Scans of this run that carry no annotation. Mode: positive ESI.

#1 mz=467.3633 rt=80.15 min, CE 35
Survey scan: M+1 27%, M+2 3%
449.3595 (999), 431.4518 (366), 437.3218 (319), 439.3897 (252), 365.1292 (223), 295.1506 (119), 360.9537 (113), 274.7005 (104), 375.4545 (104), 383.3501 (95), 277.0749 (86), 422.2666 (86), 353.3557 (76), 217.1897 (76), 234.0862 (76), 248.1706 (76), 421.4443 (76), 337.0179 (67)

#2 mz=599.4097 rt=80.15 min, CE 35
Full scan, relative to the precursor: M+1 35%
508.5073 (999), 582.4739 (677), 221.0917 (412), 581.6276 (272), 222.0981 (253), 507.7453 (237), 591.0237 (214), 533.9943 (204), 391.2578 (162), 431.1376 (150), 460.2726 (133), 287.1797 (131), 442.4018 (124), 564.3763 (109), 194.8228 (107), 554.2838 (104), 464.5051 (103), 299.0856 (94)

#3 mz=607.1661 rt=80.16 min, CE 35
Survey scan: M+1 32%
271.0782 (999), 475.1523 (633), 589.4550 (78), 588.3946 (38), 433.1614 (17), 548.6262 (13), 571.5160 (13), 562.4995 (11), 547.3500 (11), 597.8386 (11), 367.1941 (11), 312.9123 (10)

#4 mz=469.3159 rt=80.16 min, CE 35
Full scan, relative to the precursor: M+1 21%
451.4445 (999), 423.1853 (874), 385.2983 (672), 428.2200 (500), 283.3341 (441), 439.0941 (424), 341.1153 (378), 432.7266 (329), 207.0508 (298), 332.3133 (291), 259.2075 (204), 323.2675 (189), 436.8970 (174), 297.2414 (174), 216.1131 (174), 251.1509 (159), 281.3077 (158), 387.2671 (147)

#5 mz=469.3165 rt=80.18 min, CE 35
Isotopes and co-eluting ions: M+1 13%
451.3642 (999), 428.1000 (360), 385.2339 (248), 460.6519 (243), 423.2826 (241), 349.1453 (185), 336.3307 (129), 241.9457 (121), 320.0082 (106), 321.3820 (105), 401.4752 (99), 317.2603 (97), 250.1262 (97), 138.9750 (89), 415.1359 (89), 405.2147 (82), 359.4310 (81), 417.3268 (81)

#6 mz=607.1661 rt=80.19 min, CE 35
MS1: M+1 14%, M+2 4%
271.0634 (999), 475.2272 (779), 589.4508 (91), 571.5617 (28), 588.2763 (27), 568.6781 (21), 397.1465 (19), 403.3018 (19), 527.2209 (19), 368.2384 (17), 583.6570 (17), 371.3904 (14), 472.3173 (11), 439.1342 (11), 399.4327 (10)

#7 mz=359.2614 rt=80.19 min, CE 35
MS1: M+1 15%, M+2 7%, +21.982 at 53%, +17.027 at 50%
341.2884 (999), 340.3967 (764), 251.2862 (187), 265.3205 (43), 331.1718 (35), 323.3481 (31), 314.3649 (22), 106.0649 (20), 268.0689 (19), 342.2056 (19), 318.1313 (17), 329.3633 (16), 101.8614 (15), 260.0861 (15), 170.8696 (13), 257.2304 (13), 149.1383 (12), 261.2333 (11)

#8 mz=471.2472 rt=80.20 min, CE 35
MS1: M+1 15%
430.0736 (999), 217.9635 (629), 453.4008 (174), 435.3338 (104), 421.3324 (93), 387.4057 (71), 176.9531 (61), 350.3239 (52), 371.2771 (50), 448.1653 (49), 239.0128 (47), 302.0423 (46), 248.0969 (46), 403.3140 (44), 309.2584 (41), 273.0837 (41), 436.3379 (40), 382.1510 (40)

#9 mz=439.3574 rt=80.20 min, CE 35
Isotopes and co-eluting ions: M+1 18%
191.1962 (999), 203.2212 (500), 421.4967 (421), 217.1629 (162), 261.1904 (162), 231.1270 (133), 201.1233 (125), 424.2644 (80), 205.2118 (80), 422.2152 (77), 247.1698 (69), 430.1802 (64), 380.2853 (63), 220.9158 (59), 341.3782 (57), 149.1436 (55), 323.3970 (55), 289.3095 (54)

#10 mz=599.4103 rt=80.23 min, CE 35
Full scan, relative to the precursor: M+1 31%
507.4507 (999), 581.4482 (921), 221.1982 (490), 563.3827 (221), 391.2650 (221), 427.2566 (179), 425.5131 (157), 299.1685 (146), 203.1501 (141), 365.1193 (118), 287.2347 (106), 281.2400 (101), 223.2544 (98), 553.4853 (83), 349.2899 (83), 441.5259 (79), 377.3918 (71), 497.4417 (71)

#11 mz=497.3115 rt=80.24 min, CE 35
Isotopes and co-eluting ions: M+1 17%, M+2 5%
479.2813 (999), 443.3773 (565), 461.4304 (510), 369.3454 (426), 261.2488 (291), 327.2411 (245), 405.4194 (237), 363.2881 (229), 425.4487 (200), 331.3249 (183), 323.2456 (155), 147.0512 (123), 325.1431 (114), 303.2538 (113), 201.2263 (113), 333.3843 (100), 230.8052 (100), 185.1549 (98)

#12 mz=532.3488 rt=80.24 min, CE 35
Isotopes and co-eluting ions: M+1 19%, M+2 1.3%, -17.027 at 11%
514.2343 (999), 515.2239 (358), 337.2376 (303), 282.1890 (302), 459.5226 (290), 474.4266 (241), 501.3585 (226), 470.3793 (224), 407.2024 (193), 486.8188 (162), 271.1049 (161), 306.3284 (147), 293.1440 (146), 455.2243 (145), 444.3033 (145), 237.9359 (130), 382.2391 (130), 264.1394 (114)

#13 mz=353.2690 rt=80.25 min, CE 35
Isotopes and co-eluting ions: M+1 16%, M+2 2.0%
261.2255 (999), 335.3744 (573), 243.1545 (298), 279.2355 (103), 177.1136 (54), 163.0291 (54), 317.3400 (51), 263.3122 (39), 151.0641 (39), 173.1084 (38), 311.8344 (35), 159.0249 (33), 175.0482 (26), 123.0633 (25), 257.1782 (23), 149.0515 (22), 147.0101 (20), 135.1295 (19)

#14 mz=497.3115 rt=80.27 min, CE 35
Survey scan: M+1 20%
335.3334 (999), 479.3136 (521), 443.3550 (331), 369.3658 (211), 461.3743 (183), 351.3484 (155), 261.2704 (140), 405.4298 (118), 243.2604 (113), 425.4576 (108), 341.3551 (101), 387.3701 (88), 323.2676 (80), 431.2747 (73), 327.3578 (72), 239.1934 (67), 163.1292 (65), 173.1603 (59)

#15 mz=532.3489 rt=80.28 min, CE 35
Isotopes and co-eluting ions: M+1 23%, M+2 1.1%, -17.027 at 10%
514.3767 (999), 497.0504 (388), 353.0419 (204), 299.3195 (203), 472.4375 (202), 487.1513 (195), 397.2883 (194), 522.8383 (167), 314.3890 (158), 489.4037 (139), 282.3340 (112), 332.3722 (111), 486.2867 (104), 462.4937 (103), 380.0804 (102), 422.2723 (102), 482.9859 (102), 324.8113 (93)

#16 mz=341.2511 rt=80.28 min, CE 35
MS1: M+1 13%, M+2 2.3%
323.2592 (999), 247.2964 (48), 135.0526 (41), 149.1159 (31), 109.0006 (30), 305.3496 (22), 121.0352 (19), 203.1557 (19), 107.0026 (18), 173.0658 (17), 147.0044 (16), 187.0709 (15), 175.0912 (15), 123.0604 (15), 217.0981 (15), 299.2264 (15), 231.2201 (14), 160.9948 (14)

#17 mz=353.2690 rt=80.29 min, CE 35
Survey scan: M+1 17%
261.1960 (999), 335.3263 (431), 243.2102 (300), 279.2067 (110), 163.0957 (63), 317.3719 (43), 187.0965 (42), 263.2079 (36), 149.0495 (35), 177.1411 (33), 161.1383 (29), 173.1593 (28), 147.0495 (28), 159.0820 (27), 123.0294 (26), 151.1110 (22), 145.0953 (21), 215.0508 (21)

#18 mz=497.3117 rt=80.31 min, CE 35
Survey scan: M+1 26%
335.3420 (999), 479.2824 (544), 461.3732 (368), 443.4391 (353), 369.3567 (207), 351.3597 (184), 261.2731 (182), 317.2778 (112), 327.3521 (108), 387.3297 (102), 405.4430 (94), 241.1931 (91), 243.1998 (89), 173.1604 (81), 315.3506 (77), 345.4217 (76), 163.1638 (71), 259.2813 (65)

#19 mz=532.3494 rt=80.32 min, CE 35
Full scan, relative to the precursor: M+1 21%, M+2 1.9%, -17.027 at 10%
497.3516 (999), 514.5484 (713), 523.9285 (397), 253.0503 (328), 327.1974 (293), 303.1776 (208), 427.0339 (208), 461.1201 (174), 495.3807 (174), 279.0922 (161), 357.2571 (160), 353.4203 (159), 442.9114 (157), 487.1351 (157), 370.1650 (140), 211.0417 (124)

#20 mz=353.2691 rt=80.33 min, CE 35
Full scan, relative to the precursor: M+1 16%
261.2243 (999), 335.2710 (514), 243.2643 (344), 279.2698 (113), 163.0984 (67), 317.3046 (62), 177.1321 (45), 173.0259 (43), 187.0781 (42), 263.2726 (36), 149.0256 (34), 159.0439 (32), 146.9996 (28), 137.1065 (27), 123.0947 (25), 151.0336 (23), 175.1584 (22), 131.0166 (20)

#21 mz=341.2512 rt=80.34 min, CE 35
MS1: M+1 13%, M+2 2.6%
323.2843 (999), 247.2457 (58), 135.0625 (44), 161.0562 (29), 305.2928 (25), 149.0404 (24), 121.0403 (24), 146.9383 (22), 217.1611 (18), 108.9938 (18), 172.8801 (17), 175.0067 (16), 245.1964 (13), 203.1288 (12), 189.0057 (12), 243.2091 (12), 107.0064 (11), 165.0608 (11)

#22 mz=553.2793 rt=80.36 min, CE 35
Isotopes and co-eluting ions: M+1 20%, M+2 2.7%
535.4053 (999), 382.1223 (514), 534.2659 (357), 393.2800 (259), 389.0220 (246), 241.2862 (234), 436.1622 (205), 383.2723 (168), 468.2203 (165), 233.1637 (157), 502.9877 (151), 317.3949 (138), 168.9713 (134), 507.4348 (134), 543.4771 (128), 493.4794 (123), 316.7107 (116), 349.3975 (109)

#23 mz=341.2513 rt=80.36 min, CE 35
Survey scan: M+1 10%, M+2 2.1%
323.2659 (999), 247.3132 (55), 135.0708 (51), 305.2981 (31), 120.9934 (28), 108.9967 (21), 132.9943 (19), 149.1855 (18), 245.2081 (16), 146.9927 (16), 173.0391 (15), 217.2190 (15), 299.3027 (15), 161.0115 (15), 203.1763 (15), 231.0878 (14), 295.2848 (14), 187.0864 (13)

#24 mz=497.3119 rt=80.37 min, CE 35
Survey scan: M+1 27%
336.3895 (999), 335.2587 (820), 480.4073 (596), 479.4891 (347), 462.3571 (311), 461.4990 (285), 444.3590 (197), 352.2783 (182), 443.3412 (167), 378.3744 (130), 320.3452 (129), 302.3176 (105), 333.2861 (102), 183.1153 (99), 489.2381 (95), 173.1602 (89), 224.0857 (87), 200.2209 (86)

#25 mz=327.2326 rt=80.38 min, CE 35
309.2661 (999), 189.0194 (290), 271.2756 (269), 203.1384 (257), 243.1253 (197), 191.1708 (193), 217.1661 (169), 215.1327 (143), 177.1205 (132), 257.2527 (122), 137.0825 (118), 231.1347 (113), 229.1610 (104), 285.1873 (95), 249.0846 (81), 245.1903 (71), 151.0149 (67), 213.1351 (64)

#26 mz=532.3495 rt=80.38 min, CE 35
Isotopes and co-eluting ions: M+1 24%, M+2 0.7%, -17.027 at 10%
515.4722 (999), 461.8765 (391), 472.3896 (377), 298.2000 (367), 255.1946 (307), 314.2607 (255), 185.1343 (253), 408.3336 (252), 351.2736 (242), 505.2751 (227), 301.1808 (170), 369.0947 (156), 486.9254 (156), 447.7892 (155), 303.2087 (155), 334.3362 (142), 451.3575 (142), 187.1688 (128)

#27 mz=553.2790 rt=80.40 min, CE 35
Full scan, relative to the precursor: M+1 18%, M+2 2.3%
535.3229 (999), 382.2278 (370), 534.1918 (212), 503.5239 (156), 389.1371 (128), 399.4281 (124), 436.0780 (103), 301.2727 (102), 471.5740 (95), 364.1891 (86), 418.4185 (82), 486.2256 (80), 531.0093 (74), 520.0810 (69), 438.9863 (62), 265.1674 (60), 468.1948 (60), 490.9645 (59)

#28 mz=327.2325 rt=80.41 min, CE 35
309.2103 (999), 203.1556 (340), 189.0403 (332), 271.2086 (332), 191.0744 (273), 243.1926 (245), 217.0722 (216), 215.1846 (173), 177.1448 (164), 229.2331 (152), 257.1656 (152), 137.0527 (138), 231.1765 (131), 245.2445 (116), 285.3357 (96), 175.1023 (95), 205.1390 (83), 249.2257 (82)

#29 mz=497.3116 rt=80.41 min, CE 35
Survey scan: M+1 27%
336.4158 (999), 480.3897 (563), 444.4066 (427), 443.4770 (413), 479.3340 (364), 462.4135 (266), 261.0391 (240), 243.2576 (216), 369.3816 (216), 461.4755 (185), 370.3054 (158), 405.2918 (139), 377.3547 (136), 334.2527 (120), 352.3723 (114), 262.1475 (114), 201.0119 (102), 159.0902 (99)

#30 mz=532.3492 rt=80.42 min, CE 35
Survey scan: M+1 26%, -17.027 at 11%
515.6264 (999), 514.7061 (557), 482.7663 (320), 405.3047 (214), 399.4052 (195), 466.2249 (190), 361.2953 (173), 471.4105 (152), 488.4192 (135), 353.3301 (128), 362.2640 (120), 368.2737 (113), 313.7303 (98), 498.4691 (98), 301.1685 (91), 213.2474 (91), 406.4144 (91), 479.4974 (83)

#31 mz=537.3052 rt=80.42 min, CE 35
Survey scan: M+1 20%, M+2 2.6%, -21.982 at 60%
259.1707 (999), 375.4353 (805), 519.0348 (434), 185.2070 (433), 500.3593 (293), 203.1140 (287), 528.3218 (197), 229.2285 (188), 335.2214 (175), 341.2893 (157), 309.8227 (157), 353.2721 (157), 365.3077 (151), 281.2239 (150), 406.8936 (142), 519.7275 (139), 477.3355 (126), 520.5730 (112)

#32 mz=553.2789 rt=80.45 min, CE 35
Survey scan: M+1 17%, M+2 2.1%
535.5956 (999), 382.2936 (904), 534.4197 (760), 436.1196 (389), 311.2990 (296), 517.2460 (286), 396.8094 (176), 389.1401 (173), 372.7745 (172), 303.1625 (158), 485.3884 (155), 367.2179 (134), 317.1959 (134), 411.6503 (133), 465.2725 (133), 512.1424 (133), 437.3310 (127), 498.0748 (126)

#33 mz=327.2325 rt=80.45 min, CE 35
309.2887 (999), 189.0438 (458), 271.2687 (441), 203.1819 (437), 243.2450 (308), 191.1738 (288), 215.0464 (264), 217.1876 (256), 257.2038 (222), 177.1405 (208), 229.1281 (199), 231.1508 (164), 136.9928 (162), 285.2499 (153), 175.1127 (119), 245.2180 (117), 249.1764 (112), 151.0651 (93)

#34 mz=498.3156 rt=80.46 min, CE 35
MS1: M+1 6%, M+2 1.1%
335.3561 (999), 480.3950 (925), 336.3924 (825), 479.3217 (673), 444.4427 (471), 443.3311 (338), 461.4464 (271), 261.1846 (255), 462.4195 (245), 369.3869 (218), 244.2006 (181), 352.3486 (175), 262.3187 (164), 333.3436 (162), 341.2869 (156), 351.3716 (147), 318.3641 (138), 317.2592 (130)

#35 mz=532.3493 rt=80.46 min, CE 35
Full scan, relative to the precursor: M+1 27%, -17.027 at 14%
515.3061 (999), 516.2297 (195), 399.2710 (194), 249.0592 (186), 341.0835 (163), 498.1696 (162), 335.3756 (144), 395.3754 (144), 493.4086 (138), 362.2134 (135), 268.2628 (128), 305.1145 (128), 458.9138 (121), 403.4790 (119), 319.2619 (111), 344.9181 (111), 378.2697 (111), 487.0764 (103)

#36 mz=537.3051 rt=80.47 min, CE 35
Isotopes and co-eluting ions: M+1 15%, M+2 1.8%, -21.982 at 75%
259.1077 (999), 518.7478 (630), 375.3303 (592), 202.9988 (584), 527.8273 (458), 357.0328 (451), 519.4924 (376), 279.1608 (356), 481.2196 (270), 507.6002 (215), 325.0089 (199), 153.0675 (175), 411.0439 (171), 497.8747 (168), 374.2216 (151), 453.0836 (145), 355.9362 (135), 447.5123 (135)

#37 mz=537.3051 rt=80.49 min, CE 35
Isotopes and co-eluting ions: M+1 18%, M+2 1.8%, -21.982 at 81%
259.1188 (999), 375.3637 (577), 519.3556 (562), 202.8611 (510), 185.0838 (345), 518.1199 (181), 479.2155 (150), 393.8154 (136), 281.1730 (122), 390.6889 (122), 278.0502 (115), 295.0884 (108), 404.3353 (101), 481.3530 (101), 263.2247 (95), 491.1640 (95), 495.2357 (94), 190.9519 (94)

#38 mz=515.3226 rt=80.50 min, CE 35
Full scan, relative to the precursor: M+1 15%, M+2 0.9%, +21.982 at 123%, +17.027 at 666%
497.2569 (999), 479.2477 (456), 323.2885 (215), 451.9795 (177), 458.2574 (175), 457.5291 (168), 471.1771 (159), 370.9026 (138), 423.3261 (131), 367.1739 (128), 387.3173 (114), 309.1788 (112), 461.6531 (107), 182.9191 (106), 377.3267 (104), 466.2469 (101), 399.4180 (96), 431.0652 (90)

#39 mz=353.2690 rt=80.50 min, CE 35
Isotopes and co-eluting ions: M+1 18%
262.2301 (999), 313.2635 (785), 336.3177 (652), 326.3998 (567), 261.2278 (509), 331.1163 (489), 244.2593 (217), 243.1653 (127), 280.2993 (91), 279.3365 (77), 164.2060 (67), 295.2630 (66), 173.0141 (55), 178.1509 (42), 294.2860 (37), 317.2852 (31), 145.9821 (31), 345.2383 (31)

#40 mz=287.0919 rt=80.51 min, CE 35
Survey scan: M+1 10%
202.9616 (999), 202.1630 (64), 200.9852 (40), 255.1977 (17), 215.0473 (15)

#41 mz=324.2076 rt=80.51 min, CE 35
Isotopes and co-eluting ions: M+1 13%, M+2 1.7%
268.1502 (999), 212.1285 (34), 306.2902 (16), 305.3484 (12)

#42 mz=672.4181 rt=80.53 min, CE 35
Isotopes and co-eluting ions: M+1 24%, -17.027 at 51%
654.3707 (999), 331.2305 (384), 624.7667 (269), 491.9208 (239), 493.0397 (127), 584.4087 (104), 623.5774 (93), 217.1344 (92), 523.0247 (82), 315.3829 (82), 608.1847 (81), 551.5237 (66), 489.0322 (65), 452.2894 (65), 655.6497 (61), 590.4084 (60), 589.0675 (60), 574.4869 (60)

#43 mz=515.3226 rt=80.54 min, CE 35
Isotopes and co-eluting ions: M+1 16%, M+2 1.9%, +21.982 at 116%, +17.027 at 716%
497.3611 (999), 443.3316 (180), 461.4911 (175), 385.1638 (170), 455.3123 (124), 358.9272 (119), 433.2875 (71), 414.7289 (69), 324.2736 (68), 381.2276 (67), 434.3470 (57), 336.1740 (57), 505.6075 (57), 487.3419 (57), 485.3887 (57), 479.2271 (53), 233.1712 (53), 423.4389 (48)

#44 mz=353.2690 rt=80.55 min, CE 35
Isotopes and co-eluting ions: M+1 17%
262.2589 (999), 313.2192 (949), 336.2983 (682), 261.2591 (534), 331.0991 (498), 243.2072 (172), 244.3053 (165), 280.2651 (96), 295.3229 (79), 174.0099 (72), 149.0544 (70), 279.1964 (41), 178.1252 (41), 277.3069 (38), 164.1349 (30), 187.2098 (30), 111.0285 (27), 336.9375 (25)

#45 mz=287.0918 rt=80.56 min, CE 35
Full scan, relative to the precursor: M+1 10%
203.0173 (999), 202.1275 (62), 201.0504 (37), 214.9890 (22), 269.2127 (16), 268.2758 (15), 255.1926 (12)

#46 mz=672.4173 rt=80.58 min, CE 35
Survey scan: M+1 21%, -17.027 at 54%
331.1540 (999), 654.2939 (773), 313.3835 (335), 635.5687 (262), 636.6385 (246), 655.3049 (194), 641.0931 (181), 401.4680 (173), 518.1537 (172), 464.1627 (164), 560.7712 (164), 432.2554 (160), 653.4319 (157), 446.2060 (157), 490.7571 (152), 516.3588 (149), 305.2505 (135), 644.6506 (135)

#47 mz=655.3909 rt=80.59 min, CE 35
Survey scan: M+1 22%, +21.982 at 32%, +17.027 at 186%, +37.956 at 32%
636.5979 (999), 637.5132 (784), 628.4116 (245), 609.3245 (203), 491.4481 (146), 367.3353 (135), 632.1235 (128), 381.3680 (105), 547.4726 (104), 489.9852 (104), 372.1229 (98), 329.1806 (93), 645.7458 (86), 551.4142 (86), 513.3005 (80), 592.5311 (74), 289.2946 (74), 354.7198 (74)

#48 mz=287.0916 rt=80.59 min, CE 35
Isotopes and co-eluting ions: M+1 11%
202.9937 (999), 202.0856 (61), 200.9565 (40), 215.0485 (21), 269.2502 (21), 268.2853 (14), 255.1686 (12)

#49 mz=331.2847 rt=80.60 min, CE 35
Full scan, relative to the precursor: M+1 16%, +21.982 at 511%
273.1549 (999), 255.0774 (886), 261.1825 (562), 284.2597 (524), 271.1440 (495), 123.1217 (468), 253.0342 (465), 310.0244 (429), 303.2446 (368), 173.0433 (341), 295.2658 (326), 225.0566 (297), 161.1487 (287), 169.0548 (255), 175.0205 (240), 289.2035 (226), 300.2305 (212), 269.1727 (200)

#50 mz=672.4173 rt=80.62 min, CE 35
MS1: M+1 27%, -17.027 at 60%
331.0644 (999), 654.5375 (752), 492.9020 (317), 481.1732 (251), 653.7746 (187), 637.1051 (157), 497.7711 (147), 512.3354 (143), 597.3616 (142), 491.5807 (137), 661.1855 (136), 538.2280 (133), 327.3374 (121), 417.1865 (113), 445.4935 (107), 531.5778 (102), 469.9846 (102), 610.1908 (101)

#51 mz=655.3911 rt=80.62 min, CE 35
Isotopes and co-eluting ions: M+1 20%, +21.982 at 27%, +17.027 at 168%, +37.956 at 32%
637.6005 (999), 636.7228 (391), 523.1595 (186), 491.1934 (177), 203.1445 (146), 623.2516 (124), 646.2799 (111), 550.2571 (97), 310.0615 (80), 595.7745 (75), 612.2141 (71), 572.6276 (71), 619.6275 (62), 231.2605 (62), 489.7481 (62), 621.8344 (55), 611.5818 (54), 597.4746 (53)

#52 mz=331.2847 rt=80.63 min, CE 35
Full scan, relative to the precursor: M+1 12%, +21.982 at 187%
313.3148 (999), 312.6731 (226), 239.0659 (18), 105.9882 (13)

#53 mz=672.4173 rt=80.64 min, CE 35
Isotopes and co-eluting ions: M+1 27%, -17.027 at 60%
655.7993 (999), 637.6520 (700), 613.5932 (602), 654.8994 (519), 628.9072 (450), 574.9850 (405), 657.7427 (401), 377.7030 (386), 513.4846 (335), 242.0404 (334), 447.8182 (304), 632.1813 (285), 427.5131 (284), 475.3307 (284), 581.3359 (272), 587.5059 (267), 402.3523 (235), 553.5309 (234)

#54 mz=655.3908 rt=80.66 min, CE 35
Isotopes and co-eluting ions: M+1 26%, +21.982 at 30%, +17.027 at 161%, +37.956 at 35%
636.8621 (999), 637.4765 (728), 638.2137 (157), 636.2255 (115), 645.9374 (110), 620.3569 (81), 595.4727 (67), 611.6367 (62), 497.2526 (62), 464.4387 (62), 432.2277 (62), 612.2902 (62), 446.3320 (58), 499.3347 (58), 421.8422 (58), 491.5734 (57), 410.8898 (57), 546.2167 (57)

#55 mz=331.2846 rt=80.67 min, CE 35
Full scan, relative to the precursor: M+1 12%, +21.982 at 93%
313.3915 (999), 105.9648 (12)

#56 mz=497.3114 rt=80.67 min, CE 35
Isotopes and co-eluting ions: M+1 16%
335.3495 (999), 479.4413 (534), 261.2159 (221), 351.3369 (197), 369.3920 (183), 461.4637 (160), 443.4059 (144), 172.9173 (103), 478.7468 (99), 315.1387 (88), 371.4333 (86), 158.9003 (75), 323.3885 (70), 333.3266 (70), 435.4250 (62), 357.1895 (57), 401.2662 (52), 197.2126 (49)

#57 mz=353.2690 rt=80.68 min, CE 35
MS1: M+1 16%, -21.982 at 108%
261.2891 (999), 335.2976 (499), 243.1666 (330), 279.3072 (107), 317.2853 (72), 163.1584 (49), 177.0270 (47), 135.1331 (45), 311.9828 (44), 159.0189 (41), 149.0494 (29), 174.9630 (29), 187.1980 (27), 120.8940 (23), 173.0433 (21), 161.0757 (21), 136.9204 (20), 253.2366 (18)

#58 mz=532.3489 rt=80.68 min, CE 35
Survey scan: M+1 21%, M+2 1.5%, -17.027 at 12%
514.2629 (999), 347.2406 (253), 376.2729 (209), 223.1556 (206), 469.3954 (174), 351.3819 (148), 420.2800 (110), 516.5716 (91), 465.4999 (84), 387.0980 (71), 283.0782 (71), 490.8522 (71), 451.2241 (71), 408.2166 (71), 474.2972 (71), 495.7284 (65), 523.0305 (65), 425.3181 (59)

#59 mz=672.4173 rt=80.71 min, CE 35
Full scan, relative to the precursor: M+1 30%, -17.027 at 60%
655.3287 (999), 629.4889 (194), 655.9650 (183), 419.8950 (174), 606.7835 (164), 594.9830 (144), 637.3099 (135), 332.1618 (130), 585.4084 (107), 658.8659 (95), 636.3925 (95), 227.0267 (90), 567.5822 (90), 537.8217 (86), 293.1620 (85), 627.2197 (85), 632.0995 (85), 407.2326 (80)

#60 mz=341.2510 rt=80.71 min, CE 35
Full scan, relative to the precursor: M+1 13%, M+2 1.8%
323.2687 (999), 247.2888 (50), 135.0886 (39), 121.0084 (34), 305.2322 (31), 161.0160 (29), 231.1494 (24), 149.0645 (23), 108.9949 (22), 217.2198 (15), 146.8871 (14), 299.3218 (13), 189.0606 (12), 223.2116 (12), 187.0153 (11), 107.0017 (11), 271.1835 (11), 205.2541 (11)

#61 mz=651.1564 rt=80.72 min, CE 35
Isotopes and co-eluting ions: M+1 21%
271.0708 (999), 519.1535 (651), 475.0901 (49), 565.2210 (47), 433.1837 (46), 633.3032 (29), 403.2526 (22), 632.3334 (22), 604.2751 (14), 349.1010 (11), 607.1888 (11)

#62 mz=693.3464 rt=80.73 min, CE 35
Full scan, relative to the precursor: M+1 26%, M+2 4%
675.4434 (999), 271.1512 (653), 531.2775 (616), 674.5804 (558), 491.0159 (378), 661.2188 (377), 632.9339 (367), 688.0594 (354), 648.6062 (327), 475.3388 (315), 555.4481 (251), 654.8814 (216), 522.9385 (189), 499.2493 (181), 489.2415 (179), 463.3185 (177), 474.4238 (177), 657.6199 (176)

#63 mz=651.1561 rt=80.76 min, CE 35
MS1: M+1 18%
271.1175 (999), 519.2243 (637), 433.0063 (72), 565.1608 (57), 633.5179 (36), 475.0497 (27), 632.7763 (20), 403.1978 (18), 501.1021 (18), 287.1593 (13), 594.8771 (11)

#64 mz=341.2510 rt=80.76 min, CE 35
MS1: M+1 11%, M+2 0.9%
323.2565 (999), 135.0963 (47), 247.2821 (44), 121.0060 (42), 305.2729 (33), 217.0993 (25), 148.9786 (19), 161.0258 (18), 146.9566 (18), 175.0752 (17), 172.9463 (15), 122.9397 (14), 143.0757 (14), 231.1484 (14), 108.9827 (13), 189.1071 (12), 177.1605 (12), 203.0377 (12)

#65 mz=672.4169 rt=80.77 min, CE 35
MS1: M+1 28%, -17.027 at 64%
655.1993 (999), 331.2145 (313), 332.1617 (253), 656.2261 (234), 641.3381 (215), 637.3813 (204), 630.2977 (198), 492.9099 (132), 651.0079 (117), 513.2709 (116), 638.5643 (99), 394.2597 (94), 618.0236 (89), 347.3392 (88), 593.8045 (88), 526.6424 (83), 530.3941 (78), 626.7993 (77)

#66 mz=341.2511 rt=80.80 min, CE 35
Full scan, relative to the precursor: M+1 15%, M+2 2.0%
323.2527 (999), 247.2881 (39), 121.0498 (36), 135.0718 (35), 149.0846 (25), 231.1327 (20), 146.9930 (19), 217.0570 (19), 160.9955 (18), 305.3112 (18), 173.0319 (15), 203.1082 (15), 107.0108 (13), 122.9835 (12), 189.0790 (12), 313.2256 (12), 187.1199 (11), 299.2881 (11)

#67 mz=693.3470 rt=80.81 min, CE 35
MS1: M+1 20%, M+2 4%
675.4966 (999), 491.4127 (395), 674.5046 (346), 503.6094 (245), 657.5451 (212), 492.5643 (191), 377.1812 (165), 520.5585 (143), 649.6000 (137), 516.7493 (137), 367.4555 (129), 624.4090 (126), 518.2455 (98), 398.6861 (96), 331.2875 (95), 369.3895 (90), 658.8056 (89), 287.2683 (82)

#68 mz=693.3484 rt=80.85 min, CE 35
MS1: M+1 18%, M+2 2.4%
491.3510 (999), 677.3498 (904), 674.8577 (879), 675.8048 (722), 684.3266 (649), 520.2529 (566), 647.7177 (524), 614.2069 (500), 649.4839 (500), 656.6147 (451), 437.2352 (429), 461.1658 (405), 484.5919 (382), 531.1292 (381), 272.0255 (357), 564.8383 (334), 661.3432 (334), 670.1058 (334)

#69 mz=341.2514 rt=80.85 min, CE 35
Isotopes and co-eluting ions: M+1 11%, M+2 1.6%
325.3939 (999), 314.3709 (140), 123.1424 (19), 283.2455 (18), 306.7966 (16), 248.2725 (13), 219.1151 (12), 247.2604 (11), 173.2220 (11), 135.1600 (11), 151.0386 (10)

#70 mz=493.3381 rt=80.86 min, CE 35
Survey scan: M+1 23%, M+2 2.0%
475.4354 (999), 474.8175 (729), 469.8493 (377), 242.3063 (302), 447.2139 (282), 403.4558 (205), 461.0933 (194), 231.2800 (151), 448.2381 (130), 443.2792 (130), 271.0591 (119), 441.6977 (119), 323.2900 (119), 194.9221 (108), 291.3036 (108), 409.1634 (98), 463.0888 (98), 321.1292 (76)

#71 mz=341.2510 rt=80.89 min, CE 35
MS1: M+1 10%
325.2593 (999), 307.2727 (59), 301.1750 (25), 205.0685 (17), 173.0347 (16), 231.0620 (13), 122.9247 (12), 162.8774 (12), 189.0448 (12), 135.1302 (11), 283.2566 (10)

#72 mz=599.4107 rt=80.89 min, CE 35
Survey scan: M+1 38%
507.5203 (999), 581.4932 (644), 580.8206 (158), 221.2494 (154), 563.5018 (100), 281.2923 (94), 525.3471 (92), 441.4542 (88), 263.1530 (88), 209.2276 (66), 568.6282 (62), 349.2227 (58), 567.4344 (57), 555.5220 (56), 569.3924 (56), 489.5504 (53), 399.4932 (50), 289.2844 (48)

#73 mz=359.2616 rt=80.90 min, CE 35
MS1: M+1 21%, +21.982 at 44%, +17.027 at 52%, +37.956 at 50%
341.4093 (999), 340.3929 (886), 265.3174 (85), 247.1274 (31), 106.0581 (30), 102.0543 (24), 328.0992 (20), 350.7772 (16), 354.6628 (15), 323.1519 (13), 148.0694 (12), 237.1105 (12), 305.1345 (12), 262.9402 (11), 191.0052 (11), 159.9072 (11)

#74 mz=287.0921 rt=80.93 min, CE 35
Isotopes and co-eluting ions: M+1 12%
202.9938 (999), 278.0946 (66), 201.9282 (58), 201.0211 (30), 215.0613 (22), 268.2025 (19), 269.2414 (16), 255.2414 (12)

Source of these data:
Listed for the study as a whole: Petroselinum crispum, blank sample
Mass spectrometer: LTQ-FT (Thermo Fisher Scientific)
Run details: cultivar: Paramount; treatment: cultivation shelf grown; tissue: shoot; organism: Petroselinum crispum
Project: LC-MS analysis of parsley
Repository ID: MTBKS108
